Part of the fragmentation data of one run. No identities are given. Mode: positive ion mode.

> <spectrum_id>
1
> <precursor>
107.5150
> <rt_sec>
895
| mass | Relative intensity % |
| :--- | :--- |
| 76.9996 | 14 |
| 81.9959 | 9 |
| 82.9777 | 10 |
| 84.1096 | 17 |
| 86.0049 | 57 |
| 87.0017 | 20 |
| 88.9506 | 10 |
| 90.8983 | 10 |
| 93.0193 | 100 |
| 95.0117 | 34 |
| 97.9519 | 14 |
| 102.0233 | 27 |
| 104.0100 | 24 |
| 105.0271 | 14 |
$$$$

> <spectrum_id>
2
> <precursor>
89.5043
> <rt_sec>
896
| mass | Relative intensity % |
| :--- | :--- |
| 77.9956 | 16 |
| 86.0038 | 10 |
| 87.0018 | 100 |
$$$$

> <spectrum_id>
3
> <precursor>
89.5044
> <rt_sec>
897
| mass | Relative intensity % |
| :--- | :--- |
| 77.9949 | 8 |
| 86.0043 | 7 |
| 87.0013 | 100 |
$$$$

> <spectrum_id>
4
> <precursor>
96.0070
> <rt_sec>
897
| mass | Relative intensity % |
| :--- | :--- |
| 77.9965 | 11 |
| 86.0048 | 6 |
| 87.0021 | 100 |
| 90.9444 | 11 |
| 96.0070 | 55 |
$$$$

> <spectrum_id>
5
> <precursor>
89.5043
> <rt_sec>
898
| mass | Relative intensity % |
| :--- | :--- |
| 77.9963 | 11 |
| 86.0047 | 9 |
| 87.0020 | 100 |
$$$$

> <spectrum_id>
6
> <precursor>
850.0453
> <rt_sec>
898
| mass | Relative intensity % |
| :--- | :--- |
| 140.9959 | 13 |
| 152.0613 | 16 |
| 173.9957 | 20 |
| 183.9590 | 18 |
| 311.1703 | 15 |
| 320.9221 | 14 |
| 357.7260 | 15 |
| 451.9504 | 14 |
| 464.2576 | 13 |
| 483.9897 | 14 |
| 521.4432 | 15 |
| 546.3483 | 18 |
| 561.7186 | 13 |
| 563.3648 | 14 |
| 565.9531 | 14 |
| 583.7836 | 12 |
| 583.9742 | 14 |
| 612.4105 | 15 |
| 631.9929 | 14 |
| 649.1796 | 25 |
| 657.4102 | 14 |
| 659.4637 | 12 |
| 675.9736 | 27 |
| 676.0389 | 15 |
| 692.0338 | 16 |
| 695.9786 | 14 |
| 738.0036 | 16 |
| 744.5427 | 17 |
| 748.1461 | 17 |
| 749.1354 | 14 |
| 757.2415 | 13 |
| 762.3348 | 14 |
| 792.7567 | 13 |
| 808.0081 | 100 |
| 809.0151 | 18 |
| 850.0497 | 100 |
$$$$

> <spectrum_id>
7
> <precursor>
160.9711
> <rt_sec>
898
| mass | Relative intensity % |
| :--- | :--- |
| 74.9526 | 11 |
| 74.9669 | 10 |
| 84.0349 | 10 |
| 84.9544 | 15 |
| 89.9365 | 19 |
| 90.9458 | 23 |
| 97.9666 | 53 |
| 100.9453 | 10 |
| 105.0324 | 10 |
| 113.9604 | 63 |
| 114.9685 | 55 |
| 115.1236 | 9 |
| 115.9593 | 14 |
| 115.9773 | 38 |
| 117.9282 | 16 |
| 117.9603 | 16 |
| 118.9412 | 45 |
| 118.9634 | 15 |
| 121.9584 | 11 |
| 128.9503 | 42 |
| 131.9718 | 25 |
| 133.9908 | 11 |
| 135.9446 | 34 |
| 136.9492 | 29 |
| 140.9512 | 10 |
| 141.9574 | 100 |
| 144.0240 | 10 |
| 145.0550 | 10 |
| 145.9414 | 17 |
| 146.0221 | 9 |
| 146.9613 | 20 |
| 149.9769 | 15 |
| 151.9791 | 9 |
| 153.9548 | 44 |
| 158.9580 | 23 |
| 158.9895 | 17 |
$$$$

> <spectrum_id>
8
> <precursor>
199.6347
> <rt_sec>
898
| mass | Relative intensity % |
| :--- | :--- |
| 90.9453 | 34 |
| 97.9651 | 11 |
| 100.9414 | 40 |
| 113.9626 | 16 |
| 114.9718 | 12 |
| 115.9630 | 12 |
| 116.9488 | 11 |
| 118.9403 | 100 |
| 124.9666 | 18 |
| 128.9474 | 36 |
| 131.9745 | 13 |
| 132.9553 | 17 |
| 133.9600 | 11 |
| 135.9413 | 25 |
| 136.9499 | 85 |
| 141.9586 | 14 |
| 144.9231 | 11 |
| 146.9604 | 24 |
| 150.9686 | 22 |
| 153.9540 | 14 |
| 154.9651 | 16 |
| 155.9713 | 11 |
| 156.9761 | 28 |
| 157.9413 | 11 |
| 157.9788 | 19 |
| 158.9616 | 72 |
| 159.9437 | 31 |
| 159.9693 | 29 |
| 174.9895 | 12 |
| 175.9830 | 36 |
| 176.9675 | 28 |
| 177.9543 | 75 |
| 177.9748 | 26 |
| 178.9751 | 10 |
| 193.9746 | 12 |
| 195.9648 | 63 |
$$$$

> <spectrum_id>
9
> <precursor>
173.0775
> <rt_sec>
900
| mass | Relative intensity % |
| :--- | :--- |
| 79.0461 | 14 |
| 84.9539 | 15 |
| 90.9007 | 49 |
| 90.9452 | 100 |
| 98.9452 | 13 |
| 98.9728 | 14 |
| 98.9996 | 15 |
| 100.9432 | 21 |
| 108.9105 | 18 |
| 108.9564 | 18 |
| 111.9847 | 36 |
| 113.9585 | 22 |
| 115.9413 | 14 |
| 116.9576 | 13 |
| 125.0123 | 13 |
| 128.1375 | 13 |
| 129.9928 | 27 |
| 130.0121 | 20 |
| 130.9642 | 18 |
| 131.9279 | 34 |
| 131.9457 | 26 |
| 131.9791 | 20 |
| 132.9590 | 38 |
| 140.0033 | 14 |
| 148.0189 | 19 |
| 148.9681 | 15 |
| 148.9882 | 16 |
| 149.9347 | 19 |
| 149.9601 | 50 |
| 150.0112 | 27 |
| 150.9710 | 86 |
| 155.9709 | 56 |
| 159.9600 | 15 |
| 165.9586 | 14 |
| 167.9446 | 14 |
| 167.9707 | 78 |
$$$$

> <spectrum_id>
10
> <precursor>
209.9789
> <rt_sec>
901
| mass | Relative intensity % |
| :--- | :--- |
| 79.0153 | 14 |
| 84.9575 | 100 |
| 85.9599 | 9 |
| 87.9417 | 13 |
| 90.9003 | 13 |
| 90.9424 | 23 |
| 91.0527 | 10 |
| 97.1024 | 10 |
| 116.9608 | 24 |
| 120.0790 | 11 |
| 123.0366 | 11 |
| 125.9834 | 57 |
| 126.9874 | 10 |
| 131.0449 | 11 |
| 131.9722 | 11 |
| 143.9993 | 23 |
| 148.8295 | 13 |
| 148.9711 | 38 |
| 150.1383 | 9 |
| 151.0188 | 14 |
| 164.9860 | 11 |
| 165.9665 | 9 |
| 167.0099 | 9 |
| 168.9250 | 12 |
| 168.9449 | 9 |
| 171.9709 | 9 |
| 172.0120 | 16 |
| 173.8674 | 13 |
| 189.9667 | 11 |
| 191.0194 | 14 |
| 191.9776 | 11 |
| 192.0921 | 14 |
| 193.1274 | 13 |
| 202.9024 | 11 |
| 203.8951 | 17 |
| 204.9425 | 15 |
$$$$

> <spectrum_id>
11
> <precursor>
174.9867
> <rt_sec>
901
| mass | Relative intensity % |
| :--- | :--- |
| 81.9574 | 12 |
| 84.9570 | 34 |
| 90.9003 | 37 |
| 90.9429 | 80 |
| 92.8965 | 17 |
| 100.9403 | 63 |
| 108.9160 | 12 |
| 108.9571 | 16 |
| 112.9893 | 18 |
| 113.9625 | 12 |
| 114.9704 | 24 |
| 125.9610 | 29 |
| 130.9983 | 30 |
| 131.9254 | 25 |
| 131.9720 | 48 |
| 131.9982 | 30 |
| 132.9536 | 51 |
| 135.9445 | 40 |
| 136.9498 | 20 |
| 142.9513 | 20 |
| 145.9939 | 18 |
| 146.9638 | 19 |
| 148.9470 | 12 |
| 149.0116 | 77 |
| 149.9369 | 12 |
| 149.9587 | 100 |
| 150.0152 | 30 |
| 150.0566 | 17 |
| 150.9665 | 56 |
| 151.9476 | 17 |
| 155.9721 | 35 |
| 158.9671 | 14 |
| 159.9668 | 15 |
| 167.0180 | 12 |
| 167.9725 | 40 |
| 172.9751 | 31 |
$$$$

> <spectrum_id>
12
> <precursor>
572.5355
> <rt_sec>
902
| mass | Relative intensity % |
| :--- | :--- |
| 84.9485 | 10 |
| 187.9942 | 12 |
| 213.0197 | 10 |
| 223.0473 | 11 |
| 229.9239 | 9 |
| 247.9346 | 12 |
| 319.8596 | 10 |
| 321.9305 | 26 |
| 327.9938 | 10 |
| 341.9324 | 14 |
| 370.7265 | 10 |
| 384.9470 | 11 |
| 405.3062 | 9 |
| 454.7027 | 10 |
| 454.9301 | 15 |
| 464.3837 | 11 |
| 479.8138 | 11 |
| 482.7023 | 13 |
| 507.1291 | 14 |
| 508.3380 | 10 |
| 511.3752 | 11 |
| 525.9029 | 10 |
| 526.5013 | 100 |
| 527.0003 | 13 |
| 527.5043 | 9 |
| 527.9955 | 20 |
| 534.4823 | 12 |
| 535.5076 | 11 |
| 536.9814 | 11 |
| 537.4788 | 10 |
| 537.9987 | 10 |
| 543.5071 | 20 |
| 553.5159 | 15 |
| 556.9733 | 12 |
| 563.2087 | 9 |
| 569.9462 | 10 |
$$$$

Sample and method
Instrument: maXis
Method: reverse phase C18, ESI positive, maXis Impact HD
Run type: blank
Title: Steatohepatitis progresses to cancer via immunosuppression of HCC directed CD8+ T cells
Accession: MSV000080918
